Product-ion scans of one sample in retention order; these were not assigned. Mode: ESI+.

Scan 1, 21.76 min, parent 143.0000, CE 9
115.121   100%
125.060   21%
126.016   53%
127.023   27%

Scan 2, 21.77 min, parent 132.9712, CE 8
104.049   100%
104.087   7%
105.070   33%
105.951   55%
106.051   33%
113.961   62%
116.992   29%
117.045   56%
117.062   10%
119.032   6%

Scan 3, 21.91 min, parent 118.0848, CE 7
102.091   1%
118.084   100%

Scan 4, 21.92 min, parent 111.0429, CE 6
110.059   5%
110.068   3%
111.043   100%
111.080   10%

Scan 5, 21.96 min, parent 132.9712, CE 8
105.031   63%
105.067   35%
113.962   100%
117.932   39%
132.969   36%

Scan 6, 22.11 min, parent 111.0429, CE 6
111.043   100%
111.080   3%
111.263   1%
111.410   1%

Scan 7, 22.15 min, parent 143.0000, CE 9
100.956   11%
101.023   41%
103.953   82%
125.021   100%

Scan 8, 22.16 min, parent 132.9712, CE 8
103.059   21%
115.005   100%

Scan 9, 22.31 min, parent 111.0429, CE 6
111.043   100%
111.079   7%

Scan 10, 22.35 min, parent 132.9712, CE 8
113.974   100%
116.007   63%
116.996   52%

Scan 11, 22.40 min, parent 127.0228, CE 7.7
100.073   10%
100.954   13%
104.038   52%
104.059   6%
109.028   12%
109.096   23%
110.024   2%
127.023   100%

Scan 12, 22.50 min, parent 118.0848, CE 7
100.956   2%
102.054   1%
118.085   100%

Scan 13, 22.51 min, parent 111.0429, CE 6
110.024   1%
110.072   1%
111.043   100%
111.079   3%

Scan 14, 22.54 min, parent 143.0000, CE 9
100.033   28%
100.932   32%
104.045   42%
111.933   46%
113.057   100%
114.934   60%
115.053   45%
127.016   19%
142.999   25%

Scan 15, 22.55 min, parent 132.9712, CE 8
105.067   64%
107.046   74%
118.906   100%
132.971   93%

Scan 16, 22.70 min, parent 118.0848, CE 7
118.084   100%

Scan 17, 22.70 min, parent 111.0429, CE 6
110.075   3%
111.043   100%
111.109   1%

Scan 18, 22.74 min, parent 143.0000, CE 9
100.949   37%
101.037   44%
101.931   82%
102.005   95%
102.054   71%
110.962   48%
116.962   78%
143.000   100%

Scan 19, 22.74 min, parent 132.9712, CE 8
105.067   36%
113.016   28%
113.961   100%
115.016   38%
115.955   18%
116.045   25%
132.974   48%

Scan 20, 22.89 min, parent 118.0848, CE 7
100.073   2%
118.085   100%

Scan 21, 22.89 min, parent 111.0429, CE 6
111.043   100%
111.081   3%

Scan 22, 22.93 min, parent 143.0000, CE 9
100.032   100%
103.952   28%
127.022   85%
143.000   27%

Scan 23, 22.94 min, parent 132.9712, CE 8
112.965   100%
115.005   42%
116.103   55%
118.046   63%
132.971   44%

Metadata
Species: Homo sapiens
Instrument: Agilent 6550 QTOF
Sample: material: follicular fluid; method: RPLC positive mode; fertility status: Control; sample source: Follicular fluid
Title: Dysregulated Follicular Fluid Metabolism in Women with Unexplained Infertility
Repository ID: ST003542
